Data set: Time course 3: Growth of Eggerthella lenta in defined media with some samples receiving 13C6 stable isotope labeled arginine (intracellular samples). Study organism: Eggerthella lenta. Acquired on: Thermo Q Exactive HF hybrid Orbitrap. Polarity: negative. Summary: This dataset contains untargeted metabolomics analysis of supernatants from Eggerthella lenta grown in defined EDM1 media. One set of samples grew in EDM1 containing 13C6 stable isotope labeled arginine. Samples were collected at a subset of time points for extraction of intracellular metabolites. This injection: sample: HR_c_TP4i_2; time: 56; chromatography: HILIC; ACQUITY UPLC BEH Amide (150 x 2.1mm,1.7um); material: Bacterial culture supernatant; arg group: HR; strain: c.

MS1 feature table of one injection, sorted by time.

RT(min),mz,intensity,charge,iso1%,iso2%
1.04,145.9308,1.9e5,-,-,-
1.04,172.9581,1.6e5,-,-,-
1.04,202.9291,1.2e5,-,-,-
1.04,175.9292,1.1e5,-,-,-
1.04,100.9536,1.1e5,-,-,-
1.04,205.9234,1.0e5,-,-,-
1.04,249.8488,1.0e5,-,-,-
1.04,119.9076,9.5e4,-,-,-
1.04,100.9309,8.3e4,-,-,-
1.04,249.9219,8.3e4,-,-,-
1.04,230.9670,8.2e4,-,-,-
1.04,323.8731,7.7e4,-,-,-
1.04,246.8640,7.4e4,-,-,-
1.04,118.9243,7.3e4,-,-,-
1.04,194.9057,7.0e4,-,-,-
1.04,87.9254,6.9e4,-,-,-
1.04,232.8590,6.9e4,-,-,-
1.04,355.8498,6.8e4,-,-,-
1.04,221.8748,6.6e4,-,-,-
1.04,63.9926,6.5e4,-,-,-
1.04,150.9346,6.2e4,-,-,-
1.04,147.9272,6.0e4,-,-,-
1.04,351.8679,5.9e4,-,-,-
1.04,379.8658,5.4e4,-,-,-
1.04,320.8648,4.8e4,-,-,-
1.04,274.8594,4.8e4,-,-,-
1.04,223.8726,4.7e4,-,-,-
1.04,229.9162,4.4e4,-,-,-
1.04,388.8425,3.6e4,-,-,-
1.04,368.8580,3.5e4,-,-,-
1.04,173.1046,3.4e4,-,-,-
1.04,309.8579,3.4e4,-,-,-
1.04,218.9638,3.0e4,-,-,-
1.04,62.9854,2.4e4,-,-,-
1.04,94.9808,2.0e4,-,-,-
1.04,250.9204,2.0e4,-,-,-
1.04,414.3234,2.1e5,-,-,-
1.04,233.9304,1.9e5,-,-,-
1.04,168.9895,1.3e5,-,-,-
1.04,225.8975,1.3e5,-,-,-
1.04,195.9061,1.2e5,-,-,-
1.04,239.0928,1.2e5,-,-,-
1.04,390.8707,1.2e5,-,-,-
1.04,242.0285,1.0e5,-,-,-
1.04,348.8596,1.0e5,-,-,-
1.04,321.8727,1.0e5,-,-,-
1.04,188.9416,9.8e4,-,-,-
1.04,152.0354,9.7e4,-,-,-
1.04,249.1499,9.5e4,-,-,-
1.04,147.9392,9.1e4,-,-,-
1.04,242.8880,7.4e4,-,-,-
1.04,186.9339,7.3e4,-,-,-
1.04,174.9562,7.2e4,-,-,-
1.04,311.2233,6.7e4,-,-,-
1.04,334.8640,6.5e4,-,-,-
1.04,286.0517,6.1e4,-,-,-
1.04,185.9475,5.9e4,-,-,-
1.04,297.2437,5.6e4,-,-,-
1.04,108.9357,5.6e4,-,-,-
1.04,366.8579,5.6e4,-,-,-
1.04,335.8620,4.9e4,-,-,-
1.04,157.9313,4.8e4,-,-,-
1.04,365.8497,4.7e4,-,-,-
1.04,360.8816,4.5e4,-,-,-
1.04,204.9321,4.3e4,-,-,-
1.04,285.9090,4.3e4,-,-,-
1.04,234.1504,3.5e4,-,-,-
1.04,386.8415,3.4e4,-,-,-
1.04,493.8199,2.7e4,-,-,-
1.05,271.2282,2.1e5,1,17,-
1.05,297.1710,7.3e4,-,-,-
1.05,209.1548,5.0e4,-,-,-
1.05,118.0299,3.1e4,-,-,-
1.05,199.1342,2.1e4,-,-,-
1.06,127.0401,1.0e5,-,-,-
1.06,412.3074,8.6e4,-,-,-
1.06,445.2924,4.3e4,-,-,-
1.06,114.0196,3.2e4,-,-,-
1.06,428.3023,3.1e4,-,-,-
1.06,255.1601,2.8e4,-,-,-
1.06,269.1761,2.6e4,-,-,-
1.06,91.0005,1.9e4,-,-,-
1.06,100.0042,1.9e4,-,-,-
1.07,146.9660,1.8e5,-,-,-
1.07,282.0985,1.2e5,-,-,-
1.07,168.8871,1.2e5,-,-,-
1.07,212.0180,6.7e4,-,-,-
1.07,185.0821,5.4e4,-,-,-
1.07,103.0401,4.9e4,-,-,-
1.07,197.8900,4.9e4,-,-,-
1.07,241.1448,3.7e4,-,-,-
1.07,258.0808,3.6e4,-,-,-
1.07,170.8842,3.2e4,-,-,-
1.07,186.8977,3.0e4,-,-,-
1.07,212.1359,2.8e4,-,-,-
1.07,194.8558,2.7e4,-,-,-
1.07,165.0226,2.7e4,-,-,-
1.07,213.8834,2.3e4,-,-,-
1.07,218.8766,2.3e4,-,-,-
1.07,190.9804,1.8e4,-,-,-
1.09,169.0508,5.5e4,-,-,-
1.09,135.0452,5.4e4,-,-,-
1.09,141.8681,3.7e4,-,-,-
1.09,122.8941,2.9e4,-,-,-
1.09,196.8534,2.8e4,-,-,-
1.09,210.0773,2.7e4,-,-,-
1.09,257.2126,2.3e4,-,-,-
1.10,407.1692,1.9e5,-,-,-
1.10,111.0201,1.5e5,-,-,-
1.10,223.0285,1.1e5,-,-,-
1.10,241.1084,8.2e4,-,-,-
1.10,313.2388,5.7e4,-,-,-
1.10,285.2075,5.5e4,-,-,-
1.10,211.0977,4.8e4,-,-,-
1.10,201.1499,3.1e4,-,-,-
1.10,269.1392,2.9e4,-,-,-
1.10,227.1293,2.6e4,-,-,-
1.10,99.0453,2.5e4,-,-,-
1.10,63.9625,1.7e4,-,-,-
1.11,270.2076,1.6e5,-,-,-
1.11,243.1604,1.5e5,-,-,-
1.11,453.2587,1.5e5,-,-,-
1.11,156.0126,1.3e5,-,-,-
1.11,423.1644,1.2e5,-,-,-
1.11,430.3180,8.1e4,-,-,-
1.11,279.1639,7.0e4,-,-,-
1.11,159.8694,6.4e4,-,-,-
1.11,121.9131,6.2e4,-,-,-
1.11,257.1763,3.5e4,-,-,-
1.11,133.0668,2.9e4,-,-,-
1.12,96.9697,1.7e5,-,-,-
1.12,353.2008,1.1e5,-,-,-
1.12,102.9336,9.0e4,-,-,-
1.12,303.9140,8.3e4,-,-,-
1.12,381.2320,8.2e4,-,-,-
1.12,397.2269,8.1e4,-,-,-
1.12,297.9248,7.5e4,-,-,-
1.12,218.8173,5.4e4,-,-,-
1.12,353.2163,5.1e4,-,-,-
1.12,150.0020,2.7e4,-,-,-
1.12,145.0700,2.4e4,-,-,-
1.13,102.0197,1.7e5,-,-,-
1.13,89.0245,1.6e5,-,-,-
1.13,210.0595,1.5e5,-,-,-
1.13,98.0248,1.4e5,-,-,-
1.13,87.0088,1.1e5,-,-,-
1.13,398.8867,1.1e5,-,-,-
1.13,192.0668,1.1e5,-,-,-
1.13,237.8864,1.1e5,-,-,-
1.13,210.8675,1.0e5,-,-,-
1.13,411.8550,1.0e5,-,-,-
1.13,347.8897,8.7e4,-,-,-
1.13,288.8839,8.1e4,-,-,-
1.13,112.6480,7.6e4,-,-,-
1.13,115.0401,7.5e4,-,-,-
1.13,393.8940,6.7e4,-,-,-
1.13,225.0172,6.6e4,-,-,-
1.13,288.9005,6.5e4,-,-,-
1.13,283.8562,6.3e4,-,-,-
1.13,260.9165,6.0e4,-,-,-
1.13,123.0088,5.8e4,-,-,-
1.13,242.9139,5.7e4,-,-,-
1.13,285.8533,5.4e4,-,-,-
1.13,278.8288,5.0e4,-,-,-
1.13,355.1954,4.5e4,-,-,-
1.13,293.8850,4.4e4,-,-,-
1.13,184.0075,4.3e4,-,-,-
1.13,119.0542,4.1e4,-,-,-
1.13,104.9289,3.8e4,-,-,-
1.13,131.0351,3.7e4,-,-,-
1.13,96.0092,3.5e4,-,-,-
1.13,100.9611,3.3e4,-,-,-
1.13,95.0252,3.1e4,-,-,-
1.13,159.0857,2.9e4,-,-,-
1.13,85.0045,2.7e4,-,-,-
1.13,127.0149,2.4e4,-,-,-
1.13,197.9240,2.3e4,-,-,-
1.13,112.0041,1.8e4,-,-,-
1.13,208.0439,1.5e4,-,-,-
1.14,333.8387,2.1e5,-,-,-
1.14,345.8940,2.0e5,-,-,-
1.14,130.0510,1.9e5,1,11,-
1.14,118.0510,1.5e5,-,-,-
1.14,231.8849,1.3e5,-,-,-
1.14,273.8275,8.9e4,-,-,-
1.14,275.8242,8.0e4,-,-,-
1.14,75.0088,7.6e4,-,-,-
1.14,99.0088,7.3e4,-,-,-
1.14,186.0021,7.2e4,-,-,-
1.14,224.8272,6.6e4,-,-,-
1.14,351.8437,6.0e4,-,-,-
1.14,343.8675,5.1e4,-,-,-
1.14,187.0976,4.4e4,-,-,-
1.14,219.8456,3.7e4,-,-,-
1.14,261.8924,3.5e4,-,-,-
1.14,119.0349,3.4e4,-,-,-
1.14,218.8766,3.1e4,-,-,-
1.14,80.9749,2.8e4,-,-,-
1.14,131.9444,2.7e4,-,-,-
1.14,136.0404,2.6e4,-,-,-
